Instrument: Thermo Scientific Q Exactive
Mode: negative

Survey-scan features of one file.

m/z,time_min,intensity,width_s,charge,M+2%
341.306,2.34,9.6e5,5,-,-
437.327,2.34,7.3e5,2,-,-
134.895,2.34,6.3e5,5,-,-
251.202,2.34,6.3e5,4,-,-
304.066,2.34,5.4e5,2,-,-
242.076,2.34,5.1e5,4,-,-
348.178,2.34,4.7e5,3,-,-
283.629,2.34,4.3e5,3,-,-
345.244,2.34,4.3e5,4,-,-
351.255,2.34,4.0e5,2,-,-
228.205,2.34,1.4e6,5,-,-
317.160,2.34,8.9e5,7,-,-
201.150,2.34,7.8e5,5,-,-
281.405,2.34,5.5e5,2,-,-
453.322,2.34,5.1e5,7,-,-
361.236,2.34,4.0e5,2,-,-
437.291,2.34,3.9e5,8,-,-
151.040,2.34,3.7e5,8,-,-
351.221,2.35,1.6e6,5,-,-
283.422,2.35,1.5e6,2,-,-
425.291,2.35,1.2e6,15,-,-
309.170,2.35,1.1e6,7,-,-
293.139,2.35,6.8e5,5,-,-
275.202,2.35,6.2e5,5,-,-
409.260,2.35,5.0e5,10,-,-
384.312,2.35,4.1e5,3,-,-
207.139,2.35,3.9e5,4,-,-
289.093,2.35,3.5e5,9,-,-
337.239,2.35,1.1e6,7,-,-
397.332,2.35,9.6e5,5,-,-
279.388,2.35,8.8e5,2,-,-
423.275,2.35,7.0e5,5,-,-
694.274,2.35,6.6e5,4,-,-
287.222,2.35,5.6e5,5,-,-
211.098,2.35,4.9e5,9,-,-
525.416,2.35,4.7e5,2,-,-
183.066,2.35,4.7e5,6,-,-
697.319,2.35,4.5e5,6,-,-
295.082,2.35,4.5e5,2,-,-
307.119,2.35,4.3e5,6,-,-
397.151,2.35,4.2e5,9,-,-
891.531,2.35,3.9e5,3,-,-
282.100,2.35,3.3e5,2,-,-
485.275,2.35,2.9e5,3,-,-
371.281,2.36,1.5e6,5,-,-
388.156,2.36,1.3e6,9,-,-
381.265,2.36,1.0e6,7,-,-
328.163,2.36,9.1e5,7,-,-
163.040,2.36,8.0e5,5,-,-
441.358,2.36,7.6e5,4,-,-
365.234,2.36,5.5e5,6,-,-
329.170,2.36,5.3e5,3,-,-
294.179,2.36,5.2e5,5,-,-
166.051,2.36,4.9e5,5,-,-
241.145,2.36,3.6e5,3,-,-
341.170,2.36,1.1e6,5,2,-
439.306,2.36,1.0e6,9,-,-
395.280,2.36,6.0e5,7,-,-
258.154,2.36,5.8e5,4,-,-
273.207,2.36,4.5e5,5,-,-
169.051,2.36,3.0e5,5,-,-
401.145,2.36,2.9e5,5,-,-
370.268,2.36,2.7e5,6,-,-
211.061,2.37,1.4e6,5,-,-
323.223,2.37,1.3e6,6,-,-
199.061,2.37,6.2e5,5,-,-
407.317,2.37,3.7e5,3,-,-
300.190,2.37,2.9e5,2,-,-
446.276,2.37,2.7e5,2,-,-
326.242,2.37,1.1e6,5,-,-
223.171,2.37,9.7e5,5,-,-
255.387,2.37,8.8e5,2,-,-
283.445,2.37,6.7e5,3,-,-
354.273,2.37,6.1e5,6,-,-
245.140,2.37,5.8e5,7,-,-
259.155,2.37,5.5e5,4,-,-
195.139,2.37,5.0e5,6,-,-
303.146,2.37,3.6e5,5,-,-
279.410,2.37,3.6e5,2,-,-
193.123,2.37,3.5e5,4,-,-
327.290,2.37,3.2e5,2,-,-
302.169,2.37,2.8e5,2,-,-
167.071,2.37,2.7e5,3,-,-
231.087,2.38,1.5e6,7,-,-
317.212,2.38,6.7e5,7,-,-
255.107,2.38,1.6e6,2,-,-
295.228,2.38,1.4e6,10,1,-
279.088,2.38,7.4e5,3,-,-
303.070,2.38,3.2e5,2,-,-
223.098,2.38,2.7e5,4,-,-
253.123,2.39,8.9e5,4,-,-
313.275,2.39,8.3e5,6,-,-
327.155,2.39,5.3e5,5,-,-
133.992,2.39,2.4e5,3,-,-
242.122,2.39,1.1e6,5,-,-
411.348,2.39,1.1e6,6,-,-
221.082,2.39,7.7e5,5,-,-
179.012,2.39,3.0e5,5,-,-
224.028,2.39,2.7e5,1,-,-
656.425,2.40,2.5e5,2,-,-
367.249,2.40,1.5e6,7,-,-
293.212,2.40,4.7e5,6,-,-
461.364,2.40,4.5e5,6,-,-
521.385,2.40,3.8e5,7,-,-
328.222,2.40,3.0e5,5,-,-
443.339,2.40,2.6e5,6,-,-
425.364,2.41,5.8e5,4,-,-
297.146,2.41,4.6e5,3,-,-
412.352,2.41,3.1e5,4,-,-
127.077,2.41,3.0e5,3,-,-
244.101,2.41,5.9e5,5,-,-
539.432,2.41,2.9e5,3,-,-
151.076,2.41,2.9e5,4,-,-
240.106,2.41,2.8e5,2,-,-
295.192,2.42,9.1e5,10,-,-
149.010,2.42,6.1e5,8,-,-
359.223,2.42,4.6e5,5,-,-
134.047,2.42,2.9e5,5,-,-
157.901,2.42,2.9e5,3,-,-
166.044,2.42,2.7e5,5,-,-
319.228,2.42,1.4e6,9,1,-
233.155,2.42,1.1e6,7,-,-
153.092,2.42,4.4e5,6,-,-
267.197,2.42,4.3e5,6,-,-
197.155,2.42,4.1e5,6,-,-
352.125,2.42,3.7e5,3,-,-
219.176,2.42,3.2e5,3,-,-
313.181,2.42,3.0e5,4,-,-
351.182,2.42,2.4e5,3,-,-
225.062,2.43,4.4e5,10,-,-
316.185,2.43,3.5e5,5,-,-
166.040,2.43,5.8e5,10,-,-
257.176,2.44,1.2e6,6,1,-
923.505,2.44,8.4e5,5,1,-
303.182,2.44,2.3e5,3,-,-
244.164,2.44,5.7e5,5,-,-
258.143,2.44,4.2e5,6,-,-
373.046,2.45,2.3e5,2,-,-
285.244,2.45,5.9e5,5,-,-
265.181,2.45,5.2e5,6,-,-
167.038,2.45,4.2e5,6,-,-
315.196,2.45,3.4e5,5,-,-
213.113,2.45,2.8e5,6,-,-
399.312,2.46,1.0e6,6,-,-
279.124,2.46,3.2e5,5,-,-
138.020,2.46,1.4e6,4,-,-
315.075,2.46,9.6e5,6,-,-
140.919,2.46,3.1e5,2,-,-
329.233,2.47,1.6e6,6,1,-
314.078,2.47,1.4e6,6,-,-
339.218,2.47,1.2e6,10,-,-
231.124,2.47,8.1e5,5,-,-
343.150,2.47,4.4e5,3,-,-
456.341,2.47,4.0e5,5,-,-
297.048,2.47,5.5e5,5,-,-
208.062,2.47,5.1e5,3,-,-
142.917,2.47,3.6e5,3,-,-
253.181,2.48,1.2e6,6,-,-
91.022,2.48,8.4e5,5,-,-
353.233,2.48,7.6e5,10,-,-
613.506,2.48,7.1e5,3,-,-
385.296,2.48,1.3e6,11,-,-
209.155,2.48,1.2e6,4,-,-
641.573,2.48,1.1e6,5,1,-
417.643,2.48,7.4e5,2,-,-
497.385,2.48,6.7e5,8,-,-
525.380,2.48,4.9e5,7,-,-
201.113,2.48,4.6e5,8,-,-
155.108,2.48,4.5e5,5,-,-
455.338,2.49,1.6e6,7,-,-
335.223,2.49,8.9e5,5,-,-
99.006,2.49,4.2e5,2,-,-
383.244,2.49,1.5e6,16,-,-
479.374,2.49,1.4e6,6,1,-
389.055,2.49,9.1e5,1,-,-
417.061,2.49,8.7e5,2,-,-
539.395,2.49,7.1e5,5,-,-
221.155,2.49,5.9e5,6,-,-
511.328,2.49,5.5e5,3,-,-
191.072,2.49,4.4e5,3,-,-
397.260,2.50,1.1e6,15,-,-
416.997,2.50,1.1e6,2,-,-
441.323,2.50,1.1e6,15,-,-
409.224,2.50,5.5e5,2,-,-
513.379,2.50,5.2e5,5,-,-
541.374,2.50,5.2e5,5,-,-
515.432,2.50,5.2e5,3,-,-
309.207,2.50,4.5e5,9,-,-
613.542,2.51,1.7e6,9,1,-
383.208,2.51,1.6e6,12,-,-
427.306,2.51,1.0e6,9,-,-
483.296,2.51,8.4e5,9,-,-
535.276,2.51,7.1e5,4,-,-
421.226,2.51,6.1e5,4,-,-
441.287,2.51,1.6e6,7,-,-
323.187,2.51,8.9e5,6,-,-
381.229,2.51,8.3e5,13,-,-
411.275,2.51,7.7e5,7,-,-
225.150,2.51,7.5e5,10,-,-
443.302,2.51,6.8e5,4,-,-
497.349,2.51,5.4e5,7,-,-
383.317,2.52,1.2e6,6,-,-
469.317,2.52,1.0e6,8,-,-
418.051,2.52,9.8e5,2,-,-
455.266,2.52,9.7e5,12,-,-
353.198,2.52,9.1e5,16,-,-
367.212,2.52,8.3e5,15,-,-
446.357,2.52,8.1e5,6,-,-
457.318,2.52,7.6e5,8,-,-
483.333,2.52,7.6e5,7,-,-
487.291,2.52,7.4e5,10,-,-
527.286,2.52,7.4e5,7,-,-
267.160,2.52,7.1e5,12,-,-
315.218,2.52,6.5e5,6,-,-
395.208,2.52,6.3e5,8,-,-
226.916,2.52,6.0e5,3,-,-
453.249,2.52,5.5e5,7,-,-
457.227,2.52,5.5e5,4,-,-
609.511,2.52,5.1e5,3,-,-
543.281,2.52,4.8e5,3,-,-
543.317,2.52,4.6e5,2,-,-
399.275,2.52,1.7e6,8,-,-
327.219,2.52,1.6e6,19,-,-
333.091,2.52,1.1e6,5,-,-
499.327,2.52,9.8e5,9,-,-
455.302,2.52,9.8e5,10,-,-
585.474,2.52,9.6e5,5,-,-
485.312,2.52,9.3e5,8,-,-
471.333,2.52,7.7e5,6,-,-
314.206,2.52,6.7e5,5,-,-
192.049,2.52,6.4e5,2,-,-
224.028,2.52,6.3e5,6,-,-
527.359,2.52,6.2e5,6,-,-
541.338,2.52,5.8e5,3,-,-
513.343,2.52,5.6e5,4,-,-
241.057,2.53,1.6e6,5,-,-
385.259,2.53,1.6e6,12,-,-
427.271,2.53,1.5e6,8,-,-
441.249,2.53,1.5e6,10,-,-
496.274,2.53,1.5e6,5,-,-
357.302,2.53,1.4e6,5,-,-
411.240,2.53,1.1e6,14,-,-
471.297,2.53,1.0e6,9,-,-
497.277,2.53,9.9e5,7,-,-
531.275,2.53,9.1e5,3,-,-
487.401,2.53,8.7e5,3,-,-
110.958,2.53,8.7e5,8,-,-
669.164,2.53,8.6e5,5,-,-
117.019,2.53,8.4e5,9,-,-
395.171,2.53,7.6e5,12,-,-
297.153,2.53,7.5e5,5,-,-
265.148,2.53,7.5e5,5,-,-
439.270,2.53,7.3e5,9,-,-
158.127,2.53,7.1e5,4,-,-
510.253,2.53,6.9e5,5,-,-
453.286,2.53,6.5e5,13,-,-
136.991,2.53,6.5e5,5,-,-
457.172,2.53,5.5e5,2,-,-
260.122,2.53,5.5e5,2,-,-
365.197,2.53,5.3e5,3,-,-
314.242,2.53,5.0e5,5,-,-
541.301,2.53,4.8e5,3,-,-
133.992,2.53,4.5e5,2,-,-
443.265,2.53,1.4e6,10,-,-
299.077,2.53,1.4e6,6,-,-
341.125,2.53,1.3e6,13,-,-
415.307,2.53,1.3e6,7,-,-
461.204,2.53,9.7e5,12,-,-
510.290,2.53,8.4e5,4,-,-
357.119,2.53,6.0e5,2,-,-
410.200,2.54,1.5e6,6,-,-
509.288,2.54,1.4e6,4,-,-
215.056,2.54,1.2e6,16,-,-
416.997,2.54,1.2e6,2,-,-
126.905,2.54,1.1e6,9,-,-
336.160,2.54,8.6e5,4,-,-
501.308,2.54,8.4e5,10,-,-
497.312,2.54,7.8e5,8,-,-
695.565,2.54,6.7e5,4,-,-
372.276,2.54,6.5e5,4,-,-
557.333,2.54,5.6e5,4,-,-
498.290,2.54,1.6e6,5,-,-
246.992,2.54,1.5e6,7,-,-
189.004,2.54,1.1e6,6,-,-
401.292,2.54,1.1e6,9,-,-
421.300,2.54,1.1e6,4,-,-
368.247,2.54,1.1e6,5,-,-
425.254,2.54,9.3e5,12,-,-
418.601,2.54,8.3e5,2,-,-
159.103,2.54,8.2e5,8,-,-
224.919,2.54,8.2e5,9,-,-
484.276,2.54,8.1e5,3,-,-
289.093,2.54,7.8e5,15,-,-
557.442,2.54,7.2e5,4,-,-
381.156,2.54,6.9e5,13,-,-
225.025,2.54,5.8e5,4,-,-
513.233,2.54,5.6e5,5,-,-
339.109,2.54,5.4e5,2,-,-
217.072,2.54,4.9e5,10,-,-
389.999,2.55,7.2e5,2,-,-
469.209,2.55,9.0e5,12,-,-
519.282,2.55,9.0e5,9,-,-
511.254,2.55,7.1e5,6,-,-
555.318,2.55,6.2e5,7,-,-
497.239,2.55,6.0e5,3,-,-
87.045,2.55,5.9e5,14,-,-
369.120,2.55,5.2e5,4,-,-
269.067,2.55,5.2e5,3,-,-
179.035,2.55,5.0e5,2,-,-
461.239,2.56,1.7e6,10,-,-
373.259,2.56,1.6e6,6,-,-
405.178,2.56,1.5e6,7,-,-
499.292,2.56,1.3e6,8,-,-
413.255,2.56,1.2e6,12,-,-
441.213,2.56,1.2e6,13,-,-
501.270,2.56,1.1e6,13,-,-
371.282,2.56,1.1e6,6,-,-
503.286,2.56,9.9e5,12,-,-
445.281,2.56,9.5e5,10,-,-
571.458,2.56,9.2e5,5,-,-
425.219,2.56,9.1e5,11,-,-
411.312,2.56,8.6e5,6,-,-
353.125,2.56,8.5e5,8,-,-
667.533,2.56,8.1e5,4,-,-
387.275,2.56,7.7e5,9,-,-
513.307,2.56,7.6e5,9,-,-
455.193,2.56,7.6e5,13,-,-
431.264,2.56,7.1e5,9,-,-
337.130,2.56,6.9e5,11,-,-
443.301,2.56,6.1e5,4,-,-
345.119,2.56,5.7e5,4,-,-
173.118,2.56,5.7e5,3,-,-
511.328,2.56,4.5e5,2,-,-
455.230,2.56,1.5e6,7,-,-
471.260,2.56,1.4e6,10,-,-
429.286,2.56,1.2e6,8,-,-
353.161,2.56,1.2e6,14,-,-
429.195,2.56,1.1e6,6,-,-
369.228,2.56,1.0e6,11,-,-
529.266,2.56,9.5e5,11,-,-
367.140,2.56,9.5e5,10,-,-
401.255,2.56,9.0e5,13,-,-
499.254,2.56,8.7e5,11,-,-
469.280,2.56,8.3e5,12,-,-
425.182,2.56,8.0e5,12,-,-
509.277,2.56,7.3e5,4,-,-
499.219,2.56,6.7e5,9,-,-
174.049,2.56,6.5e5,10,-,-
439.197,2.57,7.5e5,11,-,-
390.591,2.57,6.6e5,3,-,-
257.067,2.57,6.3e5,8,-,-
259.082,2.57,1.6e6,14,-,-
123.045,2.57,1.3e6,11,-,-
300.117,2.57,7.2e5,13,-,-
277.108,2.57,6.5e5,3,-,-
325.166,2.58,1.3e6,16,-,-
416.201,2.58,1.2e6,7,-,-
323.151,2.58,1.2e6,13,-,-
469.245,2.58,1.0e6,11,-,-
515.250,2.58,8.3e5,11,-,-
483.224,2.58,6.7e5,14,-,-
203.056,2.58,5.7e5,10,-,-
533.260,2.58,5.3e5,2,-,-
311.150,2.58,1.6e6,15,-,-
376.280,2.58,1.5e6,7,-,-
339.182,2.58,1.4e6,13,-,-
245.067,2.58,1.2e6,16,-,-
489.235,2.58,1.2e6,13,-,-
397.222,2.58,1.2e6,12,-,-
413.197,2.58,1.2e6,4,-,-
358.196,2.58,1.2e6,9,-,-
517.266,2.58,1.2e6,10,-,-
415.270,2.58,1.1e6,10,-,-
231.992,2.58,9.2e5,8,-,-
243.197,2.58,8.2e5,6,-,-
309.101,2.58,8.2e5,3,-,-
447.188,2.58,6.0e5,7,-,-
279.124,2.59,1.6e6,8,-,-
385.151,2.59,1.5e6,12,-,-
191.108,2.59,1.3e6,9,-,-
477.235,2.59,1.2e6,11,-,-
585.510,2.59,1.2e6,9,-,-
531.282,2.59,1.1e6,8,-,-
485.276,2.59,1.0e6,11,-,-
367.177,2.59,9.8e5,12,-,-
242.148,2.59,9.3e5,6,-,-
503.251,2.59,9.0e5,13,-,-
363.203,2.59,8.8e5,9,-,-
487.219,2.59,8.8e5,12,-,-
415.162,2.59,8.5e5,14,-,-
372.175,2.59,8.5e5,11,-,-
501.235,2.59,8.1e5,13,-,-
547.276,2.59,7.7e5,8,-,-
347.135,2.59,7.1e5,11,-,-
411.165,2.59,6.4e5,17,-,-
297.048,2.59,5.3e5,3,-,-
137.024,2.59,5.2e5,2,-,-
429.177,2.59,1.2e6,12,-,-
357.207,2.59,1.1e6,5,-,-
223.134,2.59,7.4e5,5,-,-
